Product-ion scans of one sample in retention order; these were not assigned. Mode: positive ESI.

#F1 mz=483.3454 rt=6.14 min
mz <- c(141.0688, 173.0340, 183.1006, 184.0721, 197.1149, 207.8935, 213.1317, 226.2267, 233.1550, 255.0588, 276.9561, 299.2570, 299.3560, 312.2532, 337.2206, 354.6992, 367.8007, 412.1317, 448.1926, 463.3208, 480.3567, 483.3427)
intensity <- c(3, 3, 3, 15, 3, 3, 3, 3, 3, 3, 3, 23, 3, 3, 3, 3, 3, 3, 3, 5, 4, 100)

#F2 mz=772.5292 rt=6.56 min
mz <- c(156.0764, 183.1694, 207.1055, 231.1147, 248.1520, 317.2132, 318.2088, 319.2203, 382.2897, 426.1979, 446.1649, 467.1466, 493.2866, 596.3707, 603.8374, 615.4560, 624.3915, 666.5427, 744.5411, 769.4088, 770.5031, 772.5310)
intensity <- c(1, 1, 1, 2, 1, 4, 3, 2, 1, 2, 2, 2, 1, 2, 1, 2, 1, 1, 2, 1, 2, 100)

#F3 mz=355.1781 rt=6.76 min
mz <- c(98.9702, 107.0852, 153.0204, 157.0184, 165.0187, 167.0353, 176.9845, 186.9877, 189.0018, 197.0518, 199.0288, 211.0231, 243.0898, 257.0975, 261.1045, 262.2502, 319.1925, 325.1286, 335.1694, 337.2039, 338.2103, 353.1800)
intensity <- c(8, 8, 8, 8, 12, 9, 10, 8, 18, 10, 8, 10, 10, 8, 17, 10, 21, 8, 9, 100, 21, 9)

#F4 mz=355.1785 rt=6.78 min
mz <- c(140.9856, 146.9943, 149.0097, 156.9746, 167.0348, 169.0016, 174.9918, 185.0078, 189.0058, 215.0245, 225.0815, 243.0915, 261.1014, 273.1360, 298.1086, 319.1933, 320.2033, 333.1508, 337.2045, 338.2170, 339.2107, 353.1823)
intensity <- c(7, 5, 6, 5, 8, 5, 7, 6, 14, 7, 5, 11, 14, 5, 6, 38, 7, 5, 100, 15, 7, 6)

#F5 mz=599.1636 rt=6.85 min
mz <- c(319.2249, 467.1185, 469.1199, 510.1258, 511.1280, 521.1362, 523.1154, 526.1345, 527.1389, 528.1311, 529.1321, 530.1321, 539.1415, 540.1459, 541.1427, 542.1434, 543.1367, 563.1343, 565.1365, 584.1364, 586.1477, 599.1617)
intensity <- c(19, 15, 9, 9, 9, 9, 6, 74, 21, 43, 20, 12, 100, 43, 49, 21, 13, 13, 6, 15, 12, 84)

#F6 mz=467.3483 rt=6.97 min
mz <- c(98.9866, 109.1010, 117.0102, 133.0999, 151.0772, 155.0106, 159.1189, 187.1364, 191.1100, 197.1148, 199.1463, 219.1812, 229.0417, 261.8110, 284.8270, 326.8902, 329.0134, 330.1597, 353.1919, 371.2098, 409.3443, 467.3466)
intensity <- c(8, 6, 3, 13, 5, 26, 3, 3, 4, 4, 4, 4, 8, 3, 4, 4, 4, 4, 5, 4, 4, 100)

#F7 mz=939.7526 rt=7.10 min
mz <- c(339.2207, 357.2310, 358.2346, 375.2419, 376.2449, 639.4861, 640.4896, 641.4929)
intensity <- c(9, 27, 5, 25, 5, 100, 39, 8)

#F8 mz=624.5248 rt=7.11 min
mz <- c(323.2554, 324.2590, 622.0291)
intensity <- c(100, 20, 13)

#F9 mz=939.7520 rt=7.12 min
mz <- c(339.2207, 357.2317, 358.2349, 375.2416, 376.2453, 639.4864, 640.4897, 641.4937)
intensity <- c(9, 32, 6, 34, 6, 100, 38, 8)

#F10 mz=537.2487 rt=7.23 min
mz <- c(167.0309, 237.1198, 287.1014, 308.2676, 314.9583, 340.3126, 355.2177, 365.2987, 373.2277, 405.2021, 406.2065, 419.2176, 463.2078, 464.2150, 465.2266, 475.1061, 477.2193, 478.2373, 479.2375, 519.2381, 520.2437, 537.2488)
intensity <- c(1, 1, 1, 1, 1, 1, 3, 1, 2, 2, 1, 1, 1, 2, 1, 1, 1, 11, 2, 1, 1, 100)

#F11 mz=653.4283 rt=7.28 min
mz <- c(189.0081, 191.0194, 215.0596, 217.0517, 271.0835, 284.0897, 285.1006, 289.0958, 291.0921, 299.1144, 353.1742, 355.1791, 357.1744, 370.1874, 371.1876, 372.1913, 373.1884, 374.1937, 375.1877, 389.2009, 391.1989, 653.4288)
intensity <- c(12, 10, 44, 15, 23, 13, 12, 30, 11, 19, 22, 14, 11, 13, 100, 18, 74, 16, 21, 14, 20, 28)

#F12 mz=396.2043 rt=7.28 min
mz <- c(130.9996, 149.0084, 169.0130, 173.0103, 174.9896, 177.0039, 185.0121, 185.0487, 187.0252, 189.0051, 201.0413, 215.0577, 217.0502, 229.0723, 284.0934, 286.0887, 289.0977, 298.1063, 369.1734, 371.1906, 372.1908, 373.1928)
intensity <- c(49, 27, 26, 45, 53, 49, 80, 31, 71, 53, 44, 100, 54, 33, 63, 40, 26, 25, 34, 72, 32, 41)

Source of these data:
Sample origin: Mus musculus
Mass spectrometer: impact
Material: caecum tissue
Method: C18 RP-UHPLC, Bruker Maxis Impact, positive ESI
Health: healthy
Extract: methanol-water (1:1)
Study: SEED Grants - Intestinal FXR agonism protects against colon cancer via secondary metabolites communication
